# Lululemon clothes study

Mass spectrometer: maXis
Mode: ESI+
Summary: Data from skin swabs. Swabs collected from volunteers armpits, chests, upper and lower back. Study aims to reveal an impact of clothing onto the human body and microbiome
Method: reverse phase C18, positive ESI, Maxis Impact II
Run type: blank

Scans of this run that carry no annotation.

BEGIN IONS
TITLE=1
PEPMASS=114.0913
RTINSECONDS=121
97.062 16
114.091 100
END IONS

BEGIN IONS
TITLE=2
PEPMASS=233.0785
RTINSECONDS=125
139.061 13
155.994 26
201.920 28
233.075 100
END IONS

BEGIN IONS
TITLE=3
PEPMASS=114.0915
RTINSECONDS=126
111.640 9
114.092 100
END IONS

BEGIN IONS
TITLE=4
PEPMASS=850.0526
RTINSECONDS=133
157.085 18
209.068 24
209.103 19
248.937 24
263.022 20
267.018 19
320.915 19
359.947 19
360.953 24
412.874 27
471.966 25
473.950 17
496.900 19
531.000 17
556.760 19
675.987 31
775.304 18
807.805 33
807.993 100
808.991 32
809.130 25
850.049 38
END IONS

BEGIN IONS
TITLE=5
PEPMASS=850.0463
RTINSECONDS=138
227.116 25
227.897 21
227.931 14
238.960 18
277.960 17
281.253 14
287.949 15
319.939 15
377.936 13
470.808 17
628.873 16
635.969 17
637.980 18
640.951 22
655.997 16
675.972 19
693.949 15
805.786 17
807.946 17
808.000 100
808.998 21
850.037 14
END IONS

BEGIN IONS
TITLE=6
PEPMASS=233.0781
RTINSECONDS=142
91.057 26
181.120 27
190.966 11
215.206 28
217.048 23
217.106 25
220.068 12
233.078 100
END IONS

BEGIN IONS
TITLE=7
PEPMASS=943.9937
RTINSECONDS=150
311.032 15
333.047 32
378.091 7
598.842 16
628.115 16
668.982 16
679.884 22
720.178 5
740.955 13
803.968 14
874.563 14
879.305 9
899.934 18
944.002 100
END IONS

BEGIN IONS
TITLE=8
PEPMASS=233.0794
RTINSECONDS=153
123.079 19
151.073 22
169.159 16
173.080 28
201.923 14
203.937 15
217.109 19
233.080 100
END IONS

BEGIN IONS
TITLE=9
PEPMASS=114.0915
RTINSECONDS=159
96.084 26
114.093 100
END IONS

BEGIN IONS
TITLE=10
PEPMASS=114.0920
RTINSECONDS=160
99.046 26
114.091 100
END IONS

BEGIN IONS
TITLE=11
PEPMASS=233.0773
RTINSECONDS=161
173.082 12
175.079 9
197.121 14
215.062 8
217.106 17
217.147 11
218.213 6
218.829 7
223.044 14
233.078 100
END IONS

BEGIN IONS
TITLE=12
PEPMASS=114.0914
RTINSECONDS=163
113.958 13
114.032 14
114.092 100
114.113 8
END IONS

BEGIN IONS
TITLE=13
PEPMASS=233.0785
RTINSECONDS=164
91.056 24
99.070 22
173.051 14
213.925 23
215.042 11
215.068 17
217.111 19
217.144 20
233.077 100
END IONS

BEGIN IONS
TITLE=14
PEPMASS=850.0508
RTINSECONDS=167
173.022 22
245.931 19
324.942 21
367.987 20
399.096 16
431.881 17
451.955 27
453.958 19
471.967 18
472.959 20
503.247 24
563.984 23
585.130 20
655.937 20
668.529 18
775.927 18
807.852 25
808.003 100
809.007 27
809.065 17
812.460 19
850.048 42
END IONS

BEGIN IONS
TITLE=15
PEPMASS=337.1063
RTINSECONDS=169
101.056 30
106.039 29
133.089 32
193.049 14
261.085 31
273.100 14
303.017 27
320.298 26
335.092 29
335.234 50
337.103 100
END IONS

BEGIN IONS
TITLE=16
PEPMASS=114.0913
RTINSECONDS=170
97.029 20
114.091 100
END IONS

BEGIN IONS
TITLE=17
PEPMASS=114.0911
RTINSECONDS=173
96.086 13
114.092 100
END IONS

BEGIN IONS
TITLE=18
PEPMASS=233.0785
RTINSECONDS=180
155.072 18
173.085 27
175.931 19
197.144 19
201.923 11
205.002 18
216.057 18
233.081 100
END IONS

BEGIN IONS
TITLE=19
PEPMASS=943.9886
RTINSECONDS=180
186.191 5
275.948 13
359.143 9
413.465 25
443.110 11
536.862 19
570.105 17
588.056 10
620.962 12
627.140 12
720.048 21
796.198 13
807.986 16
810.104 15
833.039 26
859.777 15
867.977 13
900.857 27
943.986 100
END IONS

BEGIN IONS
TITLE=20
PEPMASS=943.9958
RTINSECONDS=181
157.090 15
191.167 21
221.118 19
267.075 21
269.943 13
291.158 18
341.925 11
415.009 29
416.886 9
435.085 9
472.853 4
507.504 19
527.902 19
560.724 12
574.803 21
653.266 14
690.983 4
739.625 13
922.970 11
943.985 100
END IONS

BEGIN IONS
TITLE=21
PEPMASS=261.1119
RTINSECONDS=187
121.101 71
125.100 71
136.078 71
151.068 79
171.071 100
188.117 84
197.035 95
203.196 71
207.141 63
207.783 26
208.137 66
209.022 76
END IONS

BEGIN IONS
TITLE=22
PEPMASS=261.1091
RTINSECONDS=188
75.944 6
173.119 23
199.058 23
220.940 19
225.113 27
225.152 14
227.170 9
243.152 24
245.138 26
261.111 100
END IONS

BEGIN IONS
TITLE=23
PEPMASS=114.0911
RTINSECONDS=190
97.064 13
114.092 100
END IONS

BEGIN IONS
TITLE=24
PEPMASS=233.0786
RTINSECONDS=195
99.044 14
217.141 9
233.078 100
END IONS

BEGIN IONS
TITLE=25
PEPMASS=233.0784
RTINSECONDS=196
195.896 11
197.049 12
197.119 13
217.042 13
217.144 10
233.079 100
END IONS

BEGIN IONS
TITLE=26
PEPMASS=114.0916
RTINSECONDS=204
108.473 16
114.091 100
END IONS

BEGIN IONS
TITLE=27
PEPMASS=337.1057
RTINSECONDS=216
236.172 14
243.019 11
319.283 19
328.681 15
335.201 16
337.102 100
END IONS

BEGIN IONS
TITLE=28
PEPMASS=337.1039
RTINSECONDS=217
87.046 12
135.044 6
184.088 13
223.056 12
229.122 12
238.166 13
279.196 3
301.037 15
301.113 10
318.287 12
318.323 6
319.283 9
320.280 12
331.852 6
335.196 10
337.105 100
END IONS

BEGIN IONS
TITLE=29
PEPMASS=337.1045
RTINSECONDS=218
138.081 11
213.166 17
223.098 8
223.127 12
228.866 9
233.076 10
237.006 10
239.828 2
275.253 11
277.173 9
279.226 11
301.134 10
310.063 15
310.912 5
318.195 8
335.183 10
337.107 100
END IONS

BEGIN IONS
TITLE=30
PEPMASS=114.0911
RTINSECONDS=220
113.960 18
114.056 23
114.091 100
114.126 21
END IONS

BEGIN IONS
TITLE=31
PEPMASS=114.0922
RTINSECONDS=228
113.988 23
114.069 19
114.092 100
END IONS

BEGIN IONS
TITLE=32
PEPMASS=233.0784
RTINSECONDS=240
129.094 23
216.136 14
233.079 100
END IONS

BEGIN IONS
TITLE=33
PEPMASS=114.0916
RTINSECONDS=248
113.124 7
114.060 16
114.091 100
END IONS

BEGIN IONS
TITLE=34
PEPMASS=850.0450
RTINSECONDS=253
233.070 19
235.090 22
245.937 21
290.920 22
296.061 21
299.923 26
320.915 22
320.962 40
324.923 20
413.417 32
431.975 21
481.926 23
523.970 17
657.003 17
674.747 28
677.906 19
682.586 19
693.850 25
746.439 27
807.997 100
809.001 24
850.045 60
END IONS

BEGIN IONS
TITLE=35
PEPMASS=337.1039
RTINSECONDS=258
97.104 16
117.068 17
229.147 14
229.195 14
247.159 4
317.918 17
318.931 14
319.280 19
320.241 14
320.897 12
335.220 14
337.104 100
END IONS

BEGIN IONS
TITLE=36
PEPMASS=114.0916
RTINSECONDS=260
78.624 5
114.090 100
END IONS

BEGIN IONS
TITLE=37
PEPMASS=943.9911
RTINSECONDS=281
168.099 13
195.125 10
204.977 15
231.202 18
423.360 11
448.750 14
458.894 14
480.066 15
522.941 8
574.790 9
686.724 10
810.962 10
941.084 11
943.986 100
END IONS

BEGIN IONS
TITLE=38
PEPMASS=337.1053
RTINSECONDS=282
89.053 16
174.908 4
175.129 16
207.075 24
222.150 12
232.988 8
233.077 13
239.234 13
254.937 13
315.148 13
319.286 31
322.276 13
335.169 21
335.220 14
335.297 11
337.102 100
END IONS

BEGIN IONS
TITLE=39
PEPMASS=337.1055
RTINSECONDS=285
101.064 11
183.098 19
185.078 16
233.012 8
303.030 13
309.239 21
317.932 11
319.288 25
337.104 100
END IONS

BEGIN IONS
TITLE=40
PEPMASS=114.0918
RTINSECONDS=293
108.960 14
114.091 100
END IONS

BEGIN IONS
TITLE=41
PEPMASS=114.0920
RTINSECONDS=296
113.790 13
113.845 14
114.091 100
END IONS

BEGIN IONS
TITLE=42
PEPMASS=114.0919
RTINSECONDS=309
95.085 18
114.093 100
END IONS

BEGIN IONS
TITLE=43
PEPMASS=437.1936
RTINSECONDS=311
87.924 8
313.340 9
364.134 16
415.131 14
418.221 16
419.223 13
434.936 21
437.195 100
END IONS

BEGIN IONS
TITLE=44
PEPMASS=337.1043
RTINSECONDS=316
151.093 27
215.165 15
230.040 27
237.153 15
299.194 16
302.188 18
303.037 17
314.921 15
315.098 21
317.176 14
319.151 22
319.294 16
337.104 100
END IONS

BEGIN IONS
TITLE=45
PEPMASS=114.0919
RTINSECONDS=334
97.066 23
114.089 100
END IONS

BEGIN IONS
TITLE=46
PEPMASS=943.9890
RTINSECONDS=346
201.120 15
223.928 26
282.015 40
320.972 22
347.026 8
424.976 16
455.061 8
556.700 13
580.681 12
616.365 23
684.585 22
694.931 14
766.992 20
847.872 13
908.027 14
922.003 15
925.459 13
940.587 15
943.985 100
END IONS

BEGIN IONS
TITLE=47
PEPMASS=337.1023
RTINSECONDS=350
140.132 7
173.145 11
203.102 12
250.930 12
263.029 9
278.963 5
295.086 10
318.956 9
335.230 14
337.106 100
END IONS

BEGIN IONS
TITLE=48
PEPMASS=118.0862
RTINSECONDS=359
101.058 12
118.088 100
END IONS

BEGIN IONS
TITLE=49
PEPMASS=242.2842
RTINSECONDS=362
223.038 7
242.284 100
END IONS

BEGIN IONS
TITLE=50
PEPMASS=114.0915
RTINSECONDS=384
95.013 18
114.090 100
END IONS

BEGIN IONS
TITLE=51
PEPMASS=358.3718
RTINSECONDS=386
173.093 74
213.992 62
219.053 97
239.890 76
254.985 18
261.884 74
268.777 59
289.926 62
299.109 65
305.045 71
316.886 74
321.058 50
321.254 100
339.210 50
340.357 62
343.341 71
349.408 94
356.284 50
END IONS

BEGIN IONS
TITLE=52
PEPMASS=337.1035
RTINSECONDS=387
76.048 22
177.130 17
194.052 19
237.138 12
275.161 9
279.153 18
306.922 12
321.276 11
337.103 100
END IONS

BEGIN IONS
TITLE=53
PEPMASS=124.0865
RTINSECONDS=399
123.028 24
123.090 33
124.088 100
END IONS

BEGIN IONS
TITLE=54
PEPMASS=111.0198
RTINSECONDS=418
74.974 92
92.948 84
97.009 32
102.957 100
END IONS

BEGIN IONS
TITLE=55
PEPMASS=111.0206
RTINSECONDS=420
91.003 47
98.011 100
108.988 47
END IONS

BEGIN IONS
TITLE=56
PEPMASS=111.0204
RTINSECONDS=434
78.964 85
92.003 100
97.008 70
100.902 38
100.956 70
106.016 70
109.021 70
END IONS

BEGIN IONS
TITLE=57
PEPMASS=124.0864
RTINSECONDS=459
124.026 25
124.087 100
END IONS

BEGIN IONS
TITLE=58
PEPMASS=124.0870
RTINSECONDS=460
83.059 27
108.060 28
124.087 100
END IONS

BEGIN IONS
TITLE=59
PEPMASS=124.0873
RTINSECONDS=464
123.093 24
124.039 44
124.086 100
END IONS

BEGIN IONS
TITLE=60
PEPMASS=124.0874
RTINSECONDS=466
123.967 41
124.036 24
124.086 100
END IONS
